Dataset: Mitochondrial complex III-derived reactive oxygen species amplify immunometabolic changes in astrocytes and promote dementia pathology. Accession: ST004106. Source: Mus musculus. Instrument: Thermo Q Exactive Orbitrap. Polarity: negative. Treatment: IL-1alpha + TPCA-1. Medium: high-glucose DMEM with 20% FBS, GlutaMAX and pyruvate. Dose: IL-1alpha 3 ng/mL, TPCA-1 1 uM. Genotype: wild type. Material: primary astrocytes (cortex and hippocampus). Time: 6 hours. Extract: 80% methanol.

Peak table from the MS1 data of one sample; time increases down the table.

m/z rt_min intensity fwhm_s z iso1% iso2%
271.105 11.74 4.2e4 13 - - -
129.092 11.74 4.1e4 46 - - -
256.236 11.74 4.1e4 49 - - -
189.989 11.76 2.4e5 13 - - -
145.050 11.76 2.3e5 90 - - -
168.944 11.76 7.2e4 11 - - -
211.971 11.76 6.2e4 9 - - -
189.976 11.76 5.6e4 11 - - -
92.928 11.76 5.3e4 9 - - -
330.919 11.76 3.6e4 11 - - -
141.056 11.76 3.0e4 16 - - -
287.987 11.76 2.9e4 7 - - -
172.830 11.78 1.3e5 17 - - -
428.056 11.78 7.5e4 9 - - -
213.017 11.78 6.3e4 16 - - -
94.925 11.78 4.4e4 11 - - -
137.003 11.78 3.8e4 13 - - -
407.011 11.78 3.8e4 5 - - -
130.015 11.78 3.0e4 16 - - -
248.077 11.80 2.1e5 13 - - -
243.062 11.80 1.6e5 13 - - -
580.122 11.80 1.6e5 12 - - -
195.906 11.80 1.3e5 30 - - -
143.071 11.80 1.2e5 97 - - -
183.041 11.80 7.9e4 18 - - -
219.999 11.80 7.2e4 12 - - -
154.051 11.80 5.8e4 34 - - -
209.934 11.80 5.2e4 18 - - -
392.997 11.80 5.0e4 7 - - -
192.911 11.80 4.7e4 18 - - -
127.003 11.80 4.7e4 5 - - -
236.992 11.80 4.6e4 18 - - -
390.071 11.80 3.4e4 7 - - -
148.044 11.80 3.2e4 7 - - -
406.901 11.80 3.1e4 10 - - -
138.056 11.80 3.0e4 11 - - -
149.994 11.80 2.9e4 13 - - -
170.833 11.82 3.0e5 15 - - -
203.023 11.82 2.8e5 73 - - -
168.836 11.82 1.9e5 13 - - -
210.931 11.82 1.9e5 22 - - -
302.037 11.82 1.6e5 15 - - -
258.982 11.82 1.4e5 22 - - -
330.996 11.82 1.2e5 9 - - -
317.059 11.82 1.0e5 10 - - -
342.995 11.82 1.0e5 11 - - -
135.030 11.82 9.3e4 30 - - -
355.041 11.82 8.8e4 11 - - -
118.969 11.82 7.7e4 16 - - -
151.040 11.82 6.7e4 46 - - -
177.078 11.82 5.5e4 54 - - -
547.083 11.82 5.2e4 7 - - -
171.139 11.82 5.1e4 23 - - -
132.071 11.82 5.1e4 17 - - -
225.049 11.82 5.0e4 6 - - -
227.015 11.82 4.8e4 45 - - -
78.919 11.82 4.8e4 35 - - -
458.068 11.82 4.7e4 5 - - -
332.994 11.82 3.9e4 6 - - -
78.959 11.84 3.8e5 16 - - -
343.991 11.84 3.3e5 13 - - -
175.047 11.84 2.9e5 15 - - -
185.056 11.84 2.3e5 16 - - -
116.972 11.84 1.8e5 23 - - -
157.050 11.84 1.3e5 22 - - -
246.062 11.84 1.1e5 15 - - -
238.980 11.84 5.6e4 16 - - -
333.074 11.84 5.2e4 8 - - -
205.072 11.84 5.2e4 33 - - -
281.999 11.84 5.0e4 10 - - -
89.036 11.84 4.8e4 10 - - -
174.829 11.84 4.2e4 15 - - -
324.087 11.86 2.7e5 12 1 27 -
184.022 11.86 1.3e5 10 - - -
321.067 11.86 8.5e4 17 - - -
156.001 11.86 7.9e4 78 - - -
436.038 11.86 7.3e4 7 - - -
117.929 11.86 6.9e4 24 - - -
202.029 11.86 6.6e4 12 - - -
80.917 11.86 5.1e4 24 - - -
449.092 11.86 4.7e4 6 - - -
208.028 11.86 4.5e4 7 - - -
216.013 11.86 4.4e4 29 - - -
290.089 11.86 3.7e4 10 - - -
169.025 11.86 3.7e4 7 - - -
265.018 11.88 2.9e5 15 - - -
382.100 11.88 2.1e5 10 1 33 -
221.024 11.88 1.8e5 80 - - -
132.041 11.88 1.7e5 13 - - -
204.051 11.88 1.6e5 13 - - -
175.061 11.88 1.5e5 12 - - -
156.912 11.88 1.4e5 7 - - -
170.997 11.88 1.0e5 47 - - -
293.010 11.88 8.2e4 12 - - -
154.087 11.88 8.1e4 83 - - -
158.910 11.88 7.4e4 38 - - -
171.102 11.88 7.0e4 79 - - -
469.077 11.88 7.0e4 12 - - -
295.031 11.88 6.8e4 10 - - -
163.038 11.88 6.7e4 8 - - -
242.985 11.88 6.3e4 78 - - -
325.041 11.90 1.1e5 10 - - -
217.021 11.90 6.8e4 12 - - -
244.031 11.90 5.8e4 7 - - -
145.014 11.90 5.5e4 50 - - -
547.168 11.90 5.2e4 5 - - -
82.041 11.90 5.1e4 28 - - -
251.052 11.90 5.0e4 7 - - -
344.086 11.90 4.8e4 5 - - -
196.903 11.90 4.7e4 18 - - -
465.111 11.90 4.5e4 8 - - -
172.098 11.90 4.2e4 23 - - -
284.029 11.90 4.0e4 7 - - -
114.936 11.90 4.0e4 5 - - -
121.029 11.92 3.9e5 407 1 13 12
277.033 11.92 2.9e5 17 - - -
242.052 11.92 2.6e5 18 - - -
137.035 11.92 1.4e5 110 - - -
445.051 11.92 1.4e5 12 - - -
378.097 11.92 1.3e5 11 - - -
217.019 11.92 7.8e4 12 - - -
444.031 11.92 7.2e4 7 - - -
331.072 11.92 5.4e4 8 - - -
257.114 11.92 4.6e4 5 - - -
97.029 11.92 4.2e4 27 - - -
303.012 11.94 2.8e5 8 1 27 -
237.988 11.94 2.4e5 13 - - -
194.046 11.94 2.3e5 15 - - -
176.056 11.94 2.3e5 15 - - -
334.007 11.94 2.1e5 8 - - -
259.970 11.94 1.4e5 11 - - -
260.088 11.94 1.2e5 16 - - -
156.066 11.94 1.1e5 61 - - -
207.051 11.94 8.4e4 85 - - -
142.016 11.94 8.3e4 15 - - -
400.989 11.94 8.0e4 7 - - -
290.965 11.94 7.1e4 8 - - -
475.026 11.94 7.1e4 7 - - -
447.095 11.94 6.8e4 8 - - -
431.984 11.94 4.8e4 5 - - -
175.025 11.96 2.8e5 10 - - -
478.090 11.96 2.8e5 10 1 16 -
239.087 11.96 2.0e5 8 - - -
304.044 11.96 1.7e5 11 - - -
217.989 11.96 1.7e5 12 - - -
253.009 11.96 1.7e5 10 - - -
260.980 11.96 1.6e5 19 - - -
217.119 11.96 1.5e5 11 - - -
240.063 11.96 1.4e5 10 - - -
103.040 11.96 1.2e5 105 - - -
282.024 11.96 1.2e5 10 - - -
127.040 11.96 8.0e4 44 - - -
96.009 11.96 7.9e4 85 - - -
447.138 11.96 7.8e4 7 - - -
555.153 11.96 7.8e4 12 - - -
274.141 11.96 7.3e4 15 - - -
375.081 11.96 6.7e4 8 - - -
168.030 11.96 4.3e4 27 - - -
215.067 11.96 3.9e4 10 - - -
141.009 11.96 3.3e4 7 - - -
266.088 11.98 2.0e5 15 - - -
202.026 11.98 2.0e5 80 - - -
268.983 11.98 1.7e5 15 - - -
228.965 11.98 1.5e5 10 - - -
506.155 11.98 1.4e5 11 - - -
88.988 11.98 1.2e5 29 - - -
174.031 11.98 1.2e5 11 - - -
359.055 11.98 1.2e5 11 - - -
191.056 11.98 1.1e5 69 - - -
71.014 11.98 1.0e5 38 - - -
480.111 11.98 8.2e4 11 - - -
365.001 11.98 6.8e4 5 - - -
276.039 11.98 6.8e4 18 - - -
438.101 11.98 6.8e4 9 - - -
230.962 11.98 5.4e4 7 - - -
342.040 11.98 5.3e4 10 - - -
150.056 11.98 4.8e4 35 - - -
155.010 11.98 4.1e4 37 - - -
265.083 12.00 1.9e5 11 - - -
99.006 12.00 1.5e5 65 - - -
318.059 12.00 9.3e4 10 - - -
162.023 12.00 9.1e4 11 - - -
445.082 12.00 5.5e4 16 - - -
189.040 12.00 5.5e4 24 - - -
248.023 12.00 5.4e4 13 - - -
316.116 12.00 5.2e4 41 - - -
134.865 12.00 4.4e4 13 - - -
250.980 12.00 4.3e4 6 - - -
326.961 12.02 3.5e5 10 - - -
270.931 12.02 2.0e5 12 - - -
171.041 12.02 1.9e5 12 - - -
193.035 12.02 1.5e5 13 - - -
466.167 12.02 1.4e5 10 - - -
338.109 12.02 1.2e5 11 - - -
360.011 12.02 1.1e5 22 - - -
270.101 12.02 1.1e5 71 - - -
405.091 12.02 9.6e4 10 - - -
189.052 12.02 9.1e4 11 - - -
80.975 12.02 9.1e4 13 - - -
344.971 12.02 8.5e4 9 - - -
